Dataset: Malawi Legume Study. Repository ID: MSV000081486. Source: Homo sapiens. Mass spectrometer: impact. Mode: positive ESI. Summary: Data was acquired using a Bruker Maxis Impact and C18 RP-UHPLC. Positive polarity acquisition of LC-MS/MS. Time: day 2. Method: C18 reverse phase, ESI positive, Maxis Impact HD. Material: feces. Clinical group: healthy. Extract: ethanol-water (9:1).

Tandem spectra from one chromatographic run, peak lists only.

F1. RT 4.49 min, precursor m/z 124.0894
[
123.0883;42
124.0419;148
124.0868;999
]

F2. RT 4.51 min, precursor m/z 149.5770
[
105.0349;999
119.0198;815
128.0236;632
139.9819;347
148.0365;469
]

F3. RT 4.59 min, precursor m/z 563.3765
[
145.0892;17
186.1007;17
248.0174;18
333.1565;18
388.1847;20
455.6519;18
456.1952;22
481.2436;20
484.1292;20
563.3748;999
]

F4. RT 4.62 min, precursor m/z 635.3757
[
271.1457;87
299.1381;147
459.2928;91
459.3482;451
460.2897;85
460.3588;164
553.2574;106
590.0123;94
633.2493;115
635.3773;999
]

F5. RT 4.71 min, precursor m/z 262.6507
[
81.0708;689
143.1093;394
150.0061;999
157.0809;464
172.0818;464
182.1385;394
205.1530;506
224.1337;563
233.1257;422
254.1442;676
]

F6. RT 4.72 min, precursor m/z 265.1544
[
81.0730;143
119.0843;173
168.0200;262
207.1378;163
208.1065;196
217.1268;421
245.1407;252
254.1476;999
261.2537;146
263.1542;491
]

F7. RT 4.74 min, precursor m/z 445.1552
[
154.0506;55
201.0552;132
252.0449;67
267.0618;70
268.0677;56
392.1268;55
410.1198;94
414.3053;60
428.1366;999
429.1386;174
]

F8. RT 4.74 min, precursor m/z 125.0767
[
83.0567;242
84.0614;161
84.9619;169
102.9722;153
108.0451;169
112.8621;314
125.0802;999
]

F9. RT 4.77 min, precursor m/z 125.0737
[
84.9586;999
102.9703;649
108.0501;146
120.9745;210
125.0733;961
]

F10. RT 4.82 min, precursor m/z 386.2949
[
109.0993;73
121.1026;125
137.0869;80
159.1184;110
161.1432;90
163.1456;105
262.9385;75
309.2165;75
369.9618;78
386.2930;999
]

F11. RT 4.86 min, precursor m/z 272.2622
[
88.0739;82
95.0807;80
100.0808;122
153.8879;119
154.0956;95
202.9984;95
224.2355;154
254.2451;999
255.2502;297
272.2616;503
]

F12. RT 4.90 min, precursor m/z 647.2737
[
227.1201;119
255.1126;154
271.1062;144
299.1422;999
300.1417;268
327.1332;121
337.1064;330
441.1770;129
443.1894;126
647.2740;882
]

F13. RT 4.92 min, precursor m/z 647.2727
[
155.0761;118
255.1097;137
299.1401;921
300.1431;171
336.2245;125
337.1043;202
338.1100;137
583.1696;125
644.0114;187
647.2757;999
]

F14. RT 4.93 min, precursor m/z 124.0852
[
83.0664;57
84.9600;86
124.0864;999
]

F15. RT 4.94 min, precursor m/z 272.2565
[
88.0735;188
126.0293;363
162.1128;182
169.0206;208
221.1214;182
230.0377;208
244.9637;188
249.0286;169
254.2526;999
262.1452;195
]

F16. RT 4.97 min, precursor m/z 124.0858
[
84.0419;64
124.0876;999
]

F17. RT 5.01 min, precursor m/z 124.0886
[
81.0565;61
83.9722;43
106.0662;95
124.0881;999
]

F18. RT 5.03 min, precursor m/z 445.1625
[
223.0771;118
227.0679;132
269.0888;148
334.0371;115
399.1715;150
428.0782;142
428.1334;999
429.1430;237
443.2349;140
445.1613;385
]

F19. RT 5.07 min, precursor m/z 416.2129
[
111.0472;165
119.0860;999
120.0895;87
135.0852;256
172.1189;84
186.0351;84
209.0731;100
215.7991;97
316.2450;94
414.3097;206
]

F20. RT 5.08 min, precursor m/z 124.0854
[
84.0430;26
90.9468;23
95.0780;23
117.9604;22
121.0004;33
124.0884;999
]

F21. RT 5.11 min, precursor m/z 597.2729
[
238.1112;173
255.2231;82
297.1280;319
311.1396;273
312.1521;184
384.0326;82
477.1985;84
523.2172;97
564.9979;89
597.2697;999
]

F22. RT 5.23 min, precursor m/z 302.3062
[
88.0758;99
106.0844;102
139.1112;64
162.0123;59
166.0750;80
172.9549;69
185.1523;59
188.9186;59
211.1023;61
302.3100;999
]

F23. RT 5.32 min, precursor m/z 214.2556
[
125.9866;66
128.9842;58
130.0965;58
167.0458;63
169.0081;84
169.9852;63
175.0339;89
196.1398;71
203.0611;103
214.2562;999
]

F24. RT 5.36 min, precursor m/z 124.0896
[
78.0341;65
83.0569;41
124.0865;999
]

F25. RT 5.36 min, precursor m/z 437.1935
[
81.0743;73
121.0308;86
122.0963;73
200.9165;86
249.1721;81
382.1456;83
385.3112;110
391.1747;71
404.0212;91
437.1943;999
]

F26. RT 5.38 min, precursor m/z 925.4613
[
152.0713;246
313.2747;999
314.2779;236
514.2939;287
532.3063;964
533.3110;400
562.3163;388
580.3228;268
906.4324;280
925.4573;844
]

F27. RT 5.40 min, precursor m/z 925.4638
[
122.0594;243
188.0957;416
239.2398;158
313.2724;999
314.2795;426
514.2991;180
532.3046;731
533.3077;340
534.3167;208
925.4615;331
]

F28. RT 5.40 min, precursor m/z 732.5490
[
115.0747;521
131.0666;283
175.1338;398
184.0769;416
233.1746;681
250.9305;283
292.2317;300
327.8830;416
460.8731;292
732.5444;999
]

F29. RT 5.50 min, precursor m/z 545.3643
[
104.1093;117
136.9293;107
223.0338;111
229.1623;117
296.0992;101
341.1978;154
440.2008;107
506.7992;124
543.3282;144
545.3661;999
]

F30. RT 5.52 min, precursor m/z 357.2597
[
147.0429;74
151.1561;94
175.0863;107
268.2728;70
274.8629;87
307.1563;74
338.2591;80
342.0657;77
355.2119;77
357.2625;999
]

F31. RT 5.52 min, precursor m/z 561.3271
[
216.9849;96
223.0847;90
257.0800;106
291.2558;86
318.2614;93
337.0954;90
457.8282;90
532.0348;96
543.1631;100
561.3239;999
]

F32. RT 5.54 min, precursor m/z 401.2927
[
98.1058;62
132.0803;45
155.0151;67
299.1461;47
301.1354;50
361.1022;50
369.0148;47
374.9254;58
399.2253;57
401.2911;999
]

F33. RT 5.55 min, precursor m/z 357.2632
[
85.0294;92
215.1830;59
219.1346;59
288.9251;100
298.2379;59
315.0401;55
323.2599;55
341.2533;55
355.2920;65
357.2649;999
]

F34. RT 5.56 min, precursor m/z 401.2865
[
133.0638;135
174.9913;82
183.9754;84
252.2752;82
340.9626;82
358.9111;84
361.9316;82
385.2241;93
399.3013;104
401.2904;999
]

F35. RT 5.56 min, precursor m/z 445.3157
[
158.0802;109
165.0998;109
239.0773;109
257.0987;111
392.3234;125
410.3337;185
428.1349;793
428.3574;95
429.1458;117
445.3174;999
]

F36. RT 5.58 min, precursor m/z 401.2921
[
125.0829;86
187.0278;83
237.0101;103
255.2100;83
319.9014;83
384.2353;83
399.2307;88
399.3041;105
399.3510;137
401.2925;999
]

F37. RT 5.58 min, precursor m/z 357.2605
[
82.9454;63
85.0293;101
131.0879;47
141.0343;40
164.9241;42
165.1657;61
213.1633;44
226.1143;51
355.2768;45
357.2630;999
]

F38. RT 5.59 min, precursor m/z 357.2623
[
85.0286;185
149.0590;78
159.1185;81
173.0821;87
179.1451;84
224.9883;81
270.1331;102
294.1580;87
355.2788;129
357.2633;999
]

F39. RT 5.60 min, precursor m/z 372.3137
[
85.0279;239
86.0349;63
109.1053;75
121.1023;108
157.0487;68
203.9025;63
243.0849;82
272.0320;68
370.3032;134
372.3174;999
]

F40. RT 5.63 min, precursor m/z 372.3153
[
85.0275;358
85.1028;61
147.1019;67
224.0287;65
252.9812;76
268.2600;100
311.1678;76
313.2369;76
356.3294;78
372.3121;999
]

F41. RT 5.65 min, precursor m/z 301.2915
[
95.0843;37
252.2735;79
253.2660;23
254.2855;56
264.2705;68
266.2906;27
282.2814;999
283.2854;204
284.2965;219
285.3018;25
]

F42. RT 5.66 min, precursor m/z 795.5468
[
117.0894;53
406.1646;41
528.9601;47
542.6853;50
677.3226;41
718.0375;41
753.1768;49
791.5772;57
793.4225;41
795.5457;999
]

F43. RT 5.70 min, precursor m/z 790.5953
[
101.0897;257
117.0918;779
173.0732;284
184.0779;358
252.2695;348
450.1829;293
526.2925;266
699.7852;367
773.5472;412
790.5957;999
]

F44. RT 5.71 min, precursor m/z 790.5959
[
152.0626;273
215.1049;305
246.8917;305
337.2989;273
375.1729;358
380.1252;284
720.4146;315
721.0075;273
788.4322;442
790.5916;999
]

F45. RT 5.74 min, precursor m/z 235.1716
[
121.1046;77
125.0327;98
138.0910;65
152.0213;65
173.0871;93
177.0214;79
179.1130;163
212.9270;95
218.0284;58
235.1748;999
]

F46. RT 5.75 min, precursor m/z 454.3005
[
127.1478;110
132.0885;92
161.0768;99
282.2813;154
313.2752;999
314.2769;308
415.3079;120
421.0303;140
436.2986;137
452.2688;113
]

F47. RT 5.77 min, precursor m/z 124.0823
[
123.0813;53
124.0376;29
124.0880;999
]

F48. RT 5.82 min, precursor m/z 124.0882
[
83.0611;26
84.0466;36
124.0881;999
]

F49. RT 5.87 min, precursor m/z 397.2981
[
131.0037;47
161.0725;44
175.1440;54
183.0892;44
230.9629;45
337.1094;54
338.2032;67
391.8391;56
395.3445;45
397.2962;999
]

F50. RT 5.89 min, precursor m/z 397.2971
[
85.0271;229
129.0798;87
179.1440;81
268.2406;91
280.1595;100
319.1118;97
337.1027;81
337.2009;87
355.2272;112
397.2961;999
]

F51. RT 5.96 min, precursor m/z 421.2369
[
146.9792;131
152.9972;86
163.0694;62
186.8207;66
203.0483;88
321.1499;78
337.2129;68
343.1453;70
419.1851;279
421.2398;999
]

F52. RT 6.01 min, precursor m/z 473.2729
[
120.9631;126
154.9467;126
195.0060;121
313.2788;247
354.2696;109
415.2255;249
416.2335;114
430.0510;109
433.2363;999
434.2394;165
]

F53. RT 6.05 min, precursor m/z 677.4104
[
104.1108;80
192.9514;77
365.8466;80
366.2784;87
448.3815;77
475.1897;85
632.3907;121
637.2900;92
675.8623;97
677.4145;999
]

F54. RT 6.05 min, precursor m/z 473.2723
[
154.9441;100
177.0060;106
195.0062;134
209.2204;106
313.2783;539
353.2731;260
415.2221;217
433.2401;999
434.2339;166
442.7530;91
]

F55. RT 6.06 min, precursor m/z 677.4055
[
129.0771;87
337.1016;102
471.2836;96
491.1689;99
538.4731;114
538.5312;185
631.4158;105
654.1436;108
674.9268;114
677.4095;999
]

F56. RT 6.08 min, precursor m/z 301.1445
[
170.0693;94
199.9848;89
218.0535;73
255.2983;79
271.1398;105
281.1670;84
282.2799;385
284.2997;147
298.1872;76
301.1428;999
]

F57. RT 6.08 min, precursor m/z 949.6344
[
104.1087;235
184.0753;490
195.0149;50
341.3080;52
437.2080;54
496.2718;56
496.3429;999
497.3445;223
498.2529;49
498.2822;50
]

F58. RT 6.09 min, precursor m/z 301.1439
[
120.0912;73
137.0921;109
168.0387;87
195.1439;76
236.9263;87
254.2932;76
266.2948;103
282.2835;144
293.1662;76
301.1442;999
]

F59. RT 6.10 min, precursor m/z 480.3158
[
155.0130;157
308.3013;154
339.2520;135
339.2924;999
340.3017;152
434.2461;138
435.2449;97
462.2969;119
463.3125;104
477.2863;228
]

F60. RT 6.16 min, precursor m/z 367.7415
[
81.0691;287
104.1043;376
184.0759;363
267.1703;301
275.1586;999
277.1574;800
286.1641;315
291.2738;383
297.1663;506
365.2418;287
]

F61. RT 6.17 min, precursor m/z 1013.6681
[
104.1063;210
105.1120;78
146.9830;90
314.2830;107
459.2542;652
460.2582;161
518.3251;999
519.3231;187
1010.6569;65
1013.6572;513
]

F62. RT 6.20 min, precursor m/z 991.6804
[
104.1086;214
184.0763;730
258.1142;43
313.2867;48
478.3363;55
496.3466;999
497.3472;244
498.3502;63
518.3207;133
991.6830;513
]

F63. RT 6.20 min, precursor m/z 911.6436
[
104.1064;183
140.0701;146
184.0756;113
454.3010;226
459.2609;166
460.2555;123
478.0511;106
518.3415;159
541.9456;123
911.6313;999
]

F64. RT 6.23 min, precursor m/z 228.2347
[
100.0770;46
102.0863;118
140.9920;64
162.0161;91
162.1057;46
163.9367;75
184.0835;96
216.9940;48
228.2336;999
]

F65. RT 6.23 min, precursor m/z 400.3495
[
85.0283;199
144.1070;61
258.2633;69
296.2879;75
310.2390;71
311.0880;95
348.6745;63
367.3460;75
398.3291;233
400.3497;999
]

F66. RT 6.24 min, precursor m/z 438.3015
[
83.8991;111
140.0690;155
198.0537;183
266.2854;620
266.8348;82
284.3083;106
357.2336;88
364.2671;82
420.2948;170
438.3031;999
]

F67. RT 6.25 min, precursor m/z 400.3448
[
80.9517;71
84.0837;98
85.0325;122
107.0891;71
268.2794;71
277.1677;82
283.2691;91
332.8012;75
398.3341;280
400.3499;999
]

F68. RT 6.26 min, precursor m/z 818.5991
[
104.1082;115
184.0774;44
313.2789;38
459.2516;354
460.2548;62
518.2113;19
518.3291;999
519.3311;182
520.3309;25
580.2787;21
]

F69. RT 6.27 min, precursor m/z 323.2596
[
95.0882;38
111.1199;43
247.2411;66
265.2590;150
266.2565;45
283.2472;82
283.2684;90
284.2744;78
321.6886;51
323.2617;999
]

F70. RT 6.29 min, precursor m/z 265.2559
[
97.0658;140
97.1017;191
111.0862;119
121.0991;167
135.1169;174
165.1658;126
241.8592;130
247.2495;164
248.2509;201
265.2565;999
]

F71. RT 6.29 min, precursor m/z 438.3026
[
87.1100;62
155.0081;95
175.1222;76
242.3038;67
266.2892;535
267.2877;229
284.2964;209
357.2089;63
420.2933;100
438.3025;999
]

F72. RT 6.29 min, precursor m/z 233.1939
[
134.0746;79
142.0123;64
167.9557;55
173.0303;52
173.0570;64
175.0395;60
185.0604;60
200.1386;83
219.1650;55
233.1917;999
]

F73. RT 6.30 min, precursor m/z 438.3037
[
198.0530;45
266.2863;198
267.2906;53
284.2996;168
395.1291;34
395.2593;41
419.9291;34
420.2893;102
436.3176;43
438.3029;999
]

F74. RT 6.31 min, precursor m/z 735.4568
[
104.1095;157
177.1194;102
285.3180;92
337.1107;99
345.2371;92
515.3052;154
556.3142;96
689.4431;130
731.5938;136
735.4628;999
]

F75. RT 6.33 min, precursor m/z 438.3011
[
155.0135;63
158.0909;75
266.2889;652
267.2909;85
268.3019;58
284.2986;247
395.2130;68
420.2900;130
421.2921;61
438.3033;999
]

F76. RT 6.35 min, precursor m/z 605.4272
[
102.0424;108
151.0769;91
165.0566;95
191.0735;88
254.8908;118
286.1607;104
371.8606;98
460.2489;85
564.1179;108
605.4285;999
]

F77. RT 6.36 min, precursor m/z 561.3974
[
89.0583;59
325.1555;52
337.1122;63
373.2319;71
474.7756;50
527.3127;61
544.3056;66
558.4560;50
559.3503;90
561.4046;999
]

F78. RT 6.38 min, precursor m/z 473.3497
[
123.0395;48
141.0866;46
250.1954;56
314.2885;66
320.1510;61
332.2321;50
333.2079;48
415.2352;51
433.2447;131
473.3475;999
]

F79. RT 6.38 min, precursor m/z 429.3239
[
82.9483;114
122.0272;74
133.0826;68
185.0828;65
232.9439;91
253.1496;68
285.0558;88
426.3600;88
427.3773;207
429.3222;999
]

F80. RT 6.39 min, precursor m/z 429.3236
[
144.0983;55
149.0994;57
307.0725;60
371.1728;55
415.2919;74
426.3569;77
426.3909;58
427.2327;57
427.3675;117
429.3221;999
]

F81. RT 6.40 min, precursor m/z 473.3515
[
165.0732;135
168.0857;139
187.0042;129
313.2766;186
338.1117;129
354.2763;119
386.9995;125
399.4301;135
433.2375;694
473.3471;999
]

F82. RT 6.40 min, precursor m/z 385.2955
[
121.0622;126
133.1055;81
140.0711;126
189.0149;84
241.1500;108
265.0887;126
338.3049;90
361.0416;96
383.3053;138
385.2973;999
]

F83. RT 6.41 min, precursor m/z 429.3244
[
121.0617;70
243.0660;107
255.1176;94
261.9817;70
265.0886;89
366.1315;110
367.1967;97
373.2261;138
427.3719;277
429.3262;999
]

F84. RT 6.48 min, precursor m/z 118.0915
[
116.9761;26
118.0493;20
118.0881;999
118.1227;121
]

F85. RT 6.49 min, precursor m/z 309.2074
[
119.0552;107
149.0957;104
184.0789;104
221.0349;114
245.2272;91
267.0757;81
268.1409;117
270.2823;78
277.1545;81
309.2048;999
]

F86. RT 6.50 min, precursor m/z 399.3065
[
84.0484;333
85.0288;999
113.1361;333
199.0090;407
229.1150;382
255.2152;431
296.9901;370
310.1309;357
310.2911;395
397.1142;345
]

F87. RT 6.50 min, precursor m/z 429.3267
[
85.0291;70
151.1035;70
175.0618;80
337.2273;75
357.3099;73
359.6561;91
383.2256;78
426.3649;88
427.3531;138
429.3230;999
]

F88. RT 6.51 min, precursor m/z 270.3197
[
82.9456;87
83.0841;51
96.9187;47
111.0420;49
121.1041;55
148.0936;59
230.1335;97
251.2019;47
254.1337;45
270.3210;999
]

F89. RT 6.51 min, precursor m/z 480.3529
[
104.1083;269
184.0741;222
240.1031;81
339.2832;129
340.2900;79
341.2425;63
341.3112;344
342.3137;108
421.2093;69
480.3511;999
]

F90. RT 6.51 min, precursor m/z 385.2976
[
85.0318;91
134.9475;88
234.0030;71
274.1485;75
283.2004;94
315.1543;71
351.3242;75
366.3381;78
383.2692;81
385.2993;999
]

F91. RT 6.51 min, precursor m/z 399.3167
[
85.0306;999
85.1028;84
86.0324;87
90.0951;76
155.0154;73
319.1770;132
332.2272;73
341.2675;104
357.1772;81
399.3108;671
]

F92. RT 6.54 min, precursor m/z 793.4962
[
89.0634;193
184.0712;202
270.9079;98
326.1268;104
399.1713;101
458.9453;131
536.5470;104
538.5209;127
747.5182;137
793.4976;999
]

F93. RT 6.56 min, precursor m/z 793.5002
[
184.0747;190
247.9270;91
461.8807;100
513.4556;100
518.3384;103
651.9529;97
690.4933;154
747.4891;190
790.6031;97
793.4966;999
]

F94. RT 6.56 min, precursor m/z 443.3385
[
195.1075;85
210.0698;95
245.1924;79
289.1299;85
334.0382;90
392.0986;92
428.1380;288
429.1276;95
441.3892;227
443.3382;999
]

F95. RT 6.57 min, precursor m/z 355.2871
[
181.0162;69
181.0427;75
253.1663;75
285.0454;77
312.3412;102
313.2917;86
328.1873;72
332.2735;80
353.3080;116
355.2898;999
]

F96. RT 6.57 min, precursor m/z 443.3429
[
109.0998;52
166.1149;41
182.0838;45
306.1164;49
329.1050;47
382.1418;49
402.2386;43
428.1391;199
429.1374;58
443.3379;999
]

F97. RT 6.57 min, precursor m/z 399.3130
[
85.0285;158
131.0136;42
153.0595;44
167.0225;43
196.8596;47
263.9713;35
341.2586;58
379.3244;40
397.2809;49
399.3122;999
]

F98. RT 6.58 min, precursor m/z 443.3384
[
158.0164;41
158.0949;45
243.9672;60
256.1613;40
289.1871;41
320.3176;38
428.1017;55
428.1404;224
441.3158;47
443.3391;999
]

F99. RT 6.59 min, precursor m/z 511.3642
[
86.0971;81
104.1090;149
142.0281;673
143.0356;120
184.0761;999
205.1976;86
258.1221;69
337.2807;142
369.3555;164
511.3687;391
]

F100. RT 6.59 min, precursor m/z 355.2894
[
123.0453;50
163.1142;41
179.1127;44
243.1189;38
271.1226;37
314.9576;41
331.3022;51
339.1174;38
339.2480;47
355.2878;999
]

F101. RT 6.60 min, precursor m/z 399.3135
[
84.9984;25
85.0296;85
123.1185;23
154.0534;26
169.0154;24
239.1350;23
330.9098;24
341.2762;39
378.2736;28
399.3105;999
]

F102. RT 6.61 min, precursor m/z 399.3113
[
85.0293;349
97.1036;44
203.0712;27
239.2489;29
254.8066;27
296.2726;36
344.2203;27
387.7025;26
395.0570;26
399.3124;999
]

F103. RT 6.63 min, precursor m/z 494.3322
[
104.1084;476
125.0003;95
184.0754;999
185.0759;99
322.3156;81
353.3080;232
354.3094;130
476.3158;77
478.3485;56
492.2984;58
]

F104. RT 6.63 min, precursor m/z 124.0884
[
83.0615;39
84.9487;17
107.0607;20
121.9721;13
124.0878;999
]

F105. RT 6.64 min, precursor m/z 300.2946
[
99.1064;61
111.1187;88
167.1459;68
183.1789;66
216.9715;61
223.0163;68
229.2565;79
282.2805;173
283.2656;213
300.2925;999
]

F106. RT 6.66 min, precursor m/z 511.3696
[
104.1090;227
142.0266;688
161.1353;115
184.0773;999
327.2939;193
337.2803;171
338.2856;193
369.3564;356
370.3601;201
511.3676;372
]

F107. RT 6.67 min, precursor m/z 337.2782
[
87.0418;181
123.1216;181
149.1376;149
151.1510;159
161.1314;106
177.0781;85
215.9615;138
278.2468;96
335.2388;165
337.2819;999
]

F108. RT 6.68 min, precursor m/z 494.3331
[
86.0947;107
104.1078;251
140.0757;85
166.0712;44
184.0764;999
216.0033;58
313.2753;69
325.2783;43
353.3104;400
494.3300;161
]

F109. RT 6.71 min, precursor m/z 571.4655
[
89.0627;999
133.0836;679
177.1149;406
313.2783;933
314.2913;326
371.2355;965
372.2343;273
411.1851;246
568.2911;260
571.4587;373
]

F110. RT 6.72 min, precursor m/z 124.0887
[
83.0620;13
124.0886;999
]

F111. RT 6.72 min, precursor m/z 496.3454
[
86.0982;99
104.1079;408
125.0007;76
184.0767;711
313.2824;56
325.2795;54
353.3068;401
354.3080;106
494.3300;84
496.3462;999
]

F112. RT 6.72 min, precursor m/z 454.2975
[
85.0302;91
137.1306;83
280.3004;117
282.2827;157
313.2785;999
314.2820;243
373.9827;86
393.2333;117
436.2836;154
451.2125;91
]

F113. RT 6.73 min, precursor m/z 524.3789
[
89.0605;56
104.1080;34
125.0020;95
184.0761;999
185.0720;32
207.2164;33
327.1989;114
341.3084;77
522.3661;79
524.3754;218
]

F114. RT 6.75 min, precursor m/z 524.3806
[
86.0984;58
89.0603;44
168.0369;65
184.0757;999
185.0822;38
327.2056;46
339.2860;37
377.2723;67
522.3495;65
524.3736;295
]

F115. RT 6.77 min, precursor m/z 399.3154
[
85.0331;85
169.2077;24
175.0173;42
232.0934;22
287.0841;19
305.1589;20
366.9786;20
397.2090;19
397.2676;20
399.3143;999
]

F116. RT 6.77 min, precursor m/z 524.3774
[
86.0990;21
104.1089;19
124.9987;23
133.0871;21
184.0767;999
185.0818;48
341.3151;36
509.4104;24
522.3551;34
524.3790;416
]

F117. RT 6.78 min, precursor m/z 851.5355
[
104.0875;73
167.1485;68
292.8978;68
526.2874;93
537.2488;68
637.0654;75
686.6149;65
847.5748;103
848.5906;75
851.5387;999
]

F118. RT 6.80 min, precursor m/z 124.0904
[
113.9658;28
117.8727;25
124.0881;999
]
